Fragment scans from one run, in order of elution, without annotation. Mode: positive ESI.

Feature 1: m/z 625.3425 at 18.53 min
ProductMz: 83.050,89.056,95.042,99.045,111.039,113.058,125.089,130.059,139.109,141.888,200.087,215.129,303.180,455.876,488.169,489.904,544.306
height: 0.33,0.26,0.15,0.16,0.34,0.14,0.76,0.20,0.19,0.07,0.10,1.00,0.15,0.15,0.11,0.06,0.06

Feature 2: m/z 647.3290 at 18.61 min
ProductMz: 97.100,177.104,245.159,255.118,295.932,298.022,375.696,406.168,647.329
height: 0.13,0.12,0.01,0.03,0.04,0.10,0.02,0.06,1.00

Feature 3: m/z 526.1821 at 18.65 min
ProductMz: 83.048,88.049,133.062,138.049,186.124,217.075,245.077,263.079,273.064,273.137,291.078,305.092,310.147,323.139
height: 0.17,0.08,0.11,0.19,0.16,0.13,0.07,0.35,0.09,0.11,0.11,1.00,0.10,0.34

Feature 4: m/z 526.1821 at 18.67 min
ProductMz: 89.062,138.048,190.074,250.812,264.085,271.056,290.075,292.147,305.095,306.327,323.100,365.416,369.185,392.182,395.105,419.234,445.277,490.238
height: 0.16,0.14,0.12,0.04,0.11,0.14,0.07,0.08,1.00,0.04,0.60,0.06,0.30,0.06,0.33,0.16,0.06,0.28

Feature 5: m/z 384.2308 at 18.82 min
ProductMz: 93.062,96.910,125.019,125.068,127.031,155.021,157.035,171.019,196.053,253.164,274.166,281.164,338.892,340.259
height: 0.09,0.19,0.22,0.35,0.89,0.40,0.14,0.23,0.16,0.05,0.11,1.00,0.05,0.08

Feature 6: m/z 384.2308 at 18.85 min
ProductMz: 127.029,154.045,173.096,185.095,190.161,209.066,211.084,219.185,253.163,259.164,281.172,297.168,340.229
height: 0.27,0.10,0.11,0.40,0.10,0.27,0.30,0.08,0.06,0.19,1.00,0.06,0.17

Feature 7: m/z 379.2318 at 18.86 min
ProductMz: 89.061,93.068,139.108,190.115,211.131,227.778,228.968,229.138,263.093,273.168,285.147
height: 0.36,0.71,0.50,0.10,0.37,0.04,0.48,1.00,0.21,0.50,0.24

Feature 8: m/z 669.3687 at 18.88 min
ProductMz: 69.037,73.065,79.053,81.034,87.041,89.061,97.098,99.040,103.034,111.037,125.102,131.064,151.084,197.115,215.127,216.125,261.015,303.178,374.218,457.258,497.284
height: 0.15,0.09,0.09,0.87,0.28,0.07,0.23,0.11,0.32,0.15,0.15,0.15,0.17,0.44,1.00,0.19,0.18,0.06,0.26,0.07,0.11

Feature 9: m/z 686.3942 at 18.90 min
ProductMz: 69.032,81.068,83.044,83.080,89.020,89.057,95.047,97.095,99.041,197.114,215.126,223.125,257.138,270.068,300.026,303.183,346.119,452.094,668.250
height: 0.09,0.09,0.20,0.12,0.28,0.10,0.13,0.06,0.37,0.34,1.00,0.11,0.13,0.21,0.13,0.15,0.09,0.11,0.06

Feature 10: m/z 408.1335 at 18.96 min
ProductMz: 131.114,216.246,244.062,247.046,248.203,262.070,322.250
height: 0.33,0.05,1.00,0.12,0.17,0.51,0.37

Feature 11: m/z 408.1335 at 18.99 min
ProductMz: 97.119,106.081,137.054,219.112,220.013,227.126,244.063,247.044,262.070,341.255
height: 0.08,0.15,0.22,0.47,0.11,0.19,0.39,0.12,1.00,0.19

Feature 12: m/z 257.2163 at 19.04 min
ProductMz: 55.054,97.103,111.126,113.091,119.088,121.100,133.102,147.116,179.175,194.193,196.200,203.176
height: 0.66,0.41,0.12,0.23,0.29,0.05,0.24,1.00,0.34,0.24,0.05,0.23

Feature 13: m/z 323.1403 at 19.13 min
ProductMz: 159.085,159.114,170.043,188.073,205.093,287.150,294.133,305.151
height: 0.30,0.24,0.09,1.00,0.46,0.08,0.45,0.31

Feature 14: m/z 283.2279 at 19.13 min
ProductMz: 67.052,81.068,85.064,91.052,95.086,133.097,209.150,236.130
height: 0.19,0.49,0.05,0.04,1.00,0.29,0.38,0.16

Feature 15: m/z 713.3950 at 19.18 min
ProductMz: 67.053,81.030,87.047,97.106,99.042,107.085,111.045,169.130,186.102,197.100,197.891,202.116,215.129,215.208,215.766,253.151,257.096,257.130,260.096,303.182,317.076,335.074,532.275
height: 0.30,0.16,0.22,0.49,0.15,0.61,0.35,0.55,0.23,0.31,0.09,0.19,1.00,0.09,0.10,0.53,0.30,0.39,0.12,0.07,0.07,0.59,0.08

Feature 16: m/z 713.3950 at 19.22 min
ProductMz: 71.051,87.043,99.047,125.101,129.055,138.052,152.074,153.087,162.140,171.098,215.127,259.157,367.108,401.163,413.259
height: 0.09,0.09,0.10,0.05,0.08,0.12,0.05,0.12,0.06,0.05,1.00,0.19,0.04,0.06,0.05

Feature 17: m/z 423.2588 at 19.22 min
ProductMz: 81.069,89.058,97.104,98.091,149.091,200.094,211.125,229.140
height: 0.09,0.24,0.18,0.22,0.07,0.08,0.09,1.00

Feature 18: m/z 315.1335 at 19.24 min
ProductMz: 55.018,124.079,148.076,150.087,168.031,185.106,210.092,225.011,227.115,228.949,232.777,255.067,269.132,272.124
height: 0.40,0.28,0.06,0.12,0.05,0.19,0.46,0.07,1.00,0.05,0.06,0.15,0.18,0.04

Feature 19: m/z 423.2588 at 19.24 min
ProductMz: 89.060,111.112,139.112,140.115,229.143,245.144,317.140,319.228,325.176,326.191
height: 0.23,0.05,0.07,0.05,1.00,0.18,0.13,0.06,0.20,0.14

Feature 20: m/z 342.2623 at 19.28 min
ProductMz: 58.071,69.070,83.090,100.020,115.034,123.072,159.062,177.151,195.777,210.210,214.011,233.151,271.092,342.267
height: 0.79,0.49,0.58,0.08,0.51,0.16,0.55,0.15,0.11,0.30,0.41,0.31,0.30,1.00

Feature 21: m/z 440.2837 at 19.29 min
ProductMz: 115.077,121.097,229.144,233.164,255.149,262.039
height: 0.07,0.13,1.00,0.14,0.13,0.11

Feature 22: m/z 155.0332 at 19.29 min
ProductMz: 72.934,81.070,113.964,127.034,155.033
height: 0.27,0.30,0.23,0.21,1.00

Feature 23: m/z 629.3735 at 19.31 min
ProductMz: 79.054,89.057,99.039,101.064,133.063,171.098,197.120,215.128
height: 0.08,0.17,0.08,0.06,0.12,0.15,0.22,1.00

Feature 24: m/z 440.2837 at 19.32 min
ProductMz: 69.070,95.084,139.108,229.146,323.009
height: 0.24,0.05,0.06,1.00,0.19

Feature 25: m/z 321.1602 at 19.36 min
ProductMz: 119.084,131.082,185.118,203.076,232.071,247.093,248.087,249.095,251.282,259.117,261.091,261.153,274.119,286.109,287.121,288.136,302.133,303.140
height: 0.27,0.69,0.10,0.12,0.11,0.23,1.00,0.20,0.06,0.19,0.50,0.06,0.28,0.10,0.24,0.49,0.42,0.33

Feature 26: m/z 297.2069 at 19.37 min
ProductMz: 81.068,99.006,101.022,133.068,173.129,174.018,233.190
height: 0.43,0.46,0.96,0.76,0.62,1.00,0.22

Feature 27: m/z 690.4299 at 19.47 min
ProductMz: 89.058,104.897,133.087,137.068,151.079,153.092,167.135,215.122,215.201,241.132,252.815,253.940,259.170,266.169,270.052,377.213
height: 0.65,0.05,0.16,0.14,0.07,0.22,0.07,1.00,0.11,0.21,0.08,0.15,0.09,0.12,0.23,0.06

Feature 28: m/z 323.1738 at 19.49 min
ProductMz: 131.073,145.053,146.058,146.973,159.095,188.074,235.103,261.112,263.109,276.130,287.157,304.145,305.164,306.107,323.176
height: 0.09,0.14,0.24,0.10,0.29,0.46,0.07,0.15,0.14,0.13,0.05,0.16,0.99,0.05,1.00

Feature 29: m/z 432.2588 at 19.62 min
ProductMz: 55.017,58.041,85.025,86.075,93.067,135.079,142.119,152.097,170.117,171.099,185.100,227.126
height: 0.46,0.55,0.10,0.15,0.46,0.37,0.15,0.23,0.13,0.05,1.00,0.37

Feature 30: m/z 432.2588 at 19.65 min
ProductMz: 55.013,69.032,86.062,124.109,125.094,152.103,153.089,166.126,170.117,227.124,244.154,323.177
height: 0.23,0.07,0.16,0.50,0.57,0.55,1.00,0.39,0.52,0.44,0.37,0.28

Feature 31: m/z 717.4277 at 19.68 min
ProductMz: 67.052,89.056,99.041,125.096,133.079,165.098,193.133,197.121,215.126,223.149,287.131,327.164,629.205
height: 0.07,0.31,0.30,0.09,0.09,0.12,0.13,0.07,1.00,0.08,0.06,0.11,0.06

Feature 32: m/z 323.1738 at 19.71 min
ProductMz: 173.069,233.080,235.079,235.126,236.113,246.085,248.103,248.268,251.121,261.095,265.318,289.138,305.166,323.173
height: 0.18,0.30,0.22,0.47,0.12,0.28,0.13,0.04,0.06,0.23,0.07,0.43,0.65,1.00

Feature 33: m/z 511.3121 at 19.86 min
ProductMz: 69.073,89.059,93.067,145.100,172.105,185.118,205.085,229.143,314.164,421.091
height: 0.12,0.04,0.12,0.12,0.06,0.08,0.04,1.00,0.08,0.04

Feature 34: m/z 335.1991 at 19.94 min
ProductMz: 70.062,86.091,115.922,120.083,121.059,203.139,211.140,218.029,220.176,280.248,318.999
height: 0.40,0.29,0.09,1.00,0.30,0.16,0.24,0.06,0.20,0.04,0.08

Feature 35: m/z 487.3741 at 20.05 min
ProductMz: 67.053,70.064,100.074,111.076,114.095,116.073,124.111,139.108,145.058,163.147,180.172,181.155,198.183,208.166,209.155,226.176,275.152,431.101
height: 0.14,0.24,0.07,0.09,0.05,0.07,0.06,0.16,0.05,0.55,0.40,0.19,0.15,0.42,0.18,1.00,0.11,0.11

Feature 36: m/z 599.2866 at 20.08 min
ProductMz: 57.065,69.068,91.051,95.012,157.089,163.145,193.108,239.127,239.175,283.081,299.137,310.087,311.100,312.117,313.090,339.084,356.092,356.241,466.180,523.238
height: 0.31,0.53,0.23,0.10,0.37,0.36,0.24,0.33,0.11,0.31,0.33,0.88,0.39,0.18,0.73,0.59,1.00,0.13,0.14,0.05

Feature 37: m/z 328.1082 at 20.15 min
ProductMz: 202.094,217.149,255.090,257.102,282.138,283.085,311.085,312.127
height: 0.12,0.13,0.21,0.11,0.05,0.11,1.00,0.08

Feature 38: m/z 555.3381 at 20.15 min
ProductMz: 89.062,97.100,121.099,133.090,149.097,197.062,227.177,229.139,230.011,250.137,273.172,317.196,360.083,428.177,430.272,536.596
height: 0.39,0.17,0.10,0.23,0.06,0.04,0.08,1.00,0.07,0.13,0.06,0.10,0.10,0.20,0.09,0.05

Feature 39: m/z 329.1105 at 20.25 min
ProductMz: 55.018,71.082,109.094,150.035,158.103,230.084,255.099,271.873,311.783,312.090
height: 0.38,0.38,0.07,0.08,0.13,0.20,0.16,0.08,0.09,1.00

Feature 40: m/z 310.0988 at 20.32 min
ProductMz: 81.071,128.037,133.102,150.889,151.118,195.098,281.089,282.094,310.095
height: 0.27,0.13,0.04,0.07,0.40,0.17,0.04,0.32,1.00

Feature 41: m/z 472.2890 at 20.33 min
ProductMz: 73.026,81.067,84.080,99.055,101.021,102.093,139.001,153.122,159.062,216.114,242.136,258.164,258.841
height: 0.29,0.28,0.34,0.09,0.44,1.00,0.08,0.18,0.19,0.11,0.09,0.84,0.06

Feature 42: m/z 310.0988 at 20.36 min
ProductMz: 110.099,151.078,282.104,310.101
height: 0.07,0.20,0.11,1.00

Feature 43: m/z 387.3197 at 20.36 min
ProductMz: 84.082,97.105,130.089,147.120,193.115,200.105,236.167,306.264,369.315
height: 1.00,0.21,0.05,0.16,0.18,0.18,0.12,0.22,0.13

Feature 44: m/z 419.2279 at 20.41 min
ProductMz: 67.055,81.076,83.081,97.065,97.099,107.083,111.082,121.063,125.099,139.068,157.085,213.113,227.123,231.105,232.163,247.976,260.975,407.651
height: 0.76,0.35,0.42,0.48,1.00,0.78,0.21,0.83,0.45,0.44,0.05,0.42,0.49,0.06,0.04,0.18,0.08,0.21

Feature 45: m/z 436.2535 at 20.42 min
ProductMz: 69.070,83.081,111.078,121.063,125.102,157.004,157.084,171.104,191.108,213.110,245.127,245.981,255.103,350.103,358.266,383.193,390.027,401.228
height: 0.66,0.45,0.79,0.07,0.14,0.14,0.58,0.48,0.16,1.00,0.09,0.05,0.33,0.20,0.15,0.11,0.16,0.06

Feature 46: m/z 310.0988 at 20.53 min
ProductMz: 108.089,255.100,282.095,310.099
height: 0.10,0.15,0.13,1.00

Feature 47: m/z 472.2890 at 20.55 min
ProductMz: 67.051,81.068,85.029,99.043,101.024,102.095,123.117,151.091,159.061,176.085,192.146,201.107,216.124,258.176,374.149
height: 0.42,0.29,0.14,0.10,0.08,0.06,0.16,0.05,0.15,0.10,0.06,0.22,0.49,1.00,0.11

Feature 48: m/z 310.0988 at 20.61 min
ProductMz: 95.089,107.036,125.052,132.039,146.033,182.082,188.067,255.093,282.123,291.189,310.101
height: 0.19,0.17,0.24,0.17,0.79,0.32,0.33,0.04,0.05,0.09,1.00

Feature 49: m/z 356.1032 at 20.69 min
ProductMz: 134.023,169.089,223.163,248.036,257.105,269.111,271.079,281.198,282.096,282.141,283.090,310.092,311.098,312.100,313.088,339.065,356.100
height: 0.11,0.05,0.37,0.05,0.09,0.11,0.13,0.05,0.04,0.12,0.26,1.00,0.87,0.07,0.15,0.25,0.18

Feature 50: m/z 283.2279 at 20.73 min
ProductMz: 57.033,69.067,81.068,95.084,109.101,133.105,212.049
height: 0.30,0.46,1.00,0.49,0.26,0.12,0.63

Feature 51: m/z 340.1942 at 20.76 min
ProductMz: 73.047,203.135,219.175,227.211,340.191
height: 0.21,0.39,1.00,0.08,0.16

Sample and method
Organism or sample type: Streptomyces sp.
MS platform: 6530A Q-TOF LC/MS
Study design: Extracts of environmental Streptomyces and Nocardia actinobacterial isolates from Mexico were profiled by LC-MS/MS for natural products discovery. The design is a survey of isolates without treatment groups.
Sample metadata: latitude and longitude as deposited: 18.06 N, 89.48 W; strain: KL111A
Title: Mexican Actinobacterial Isolates
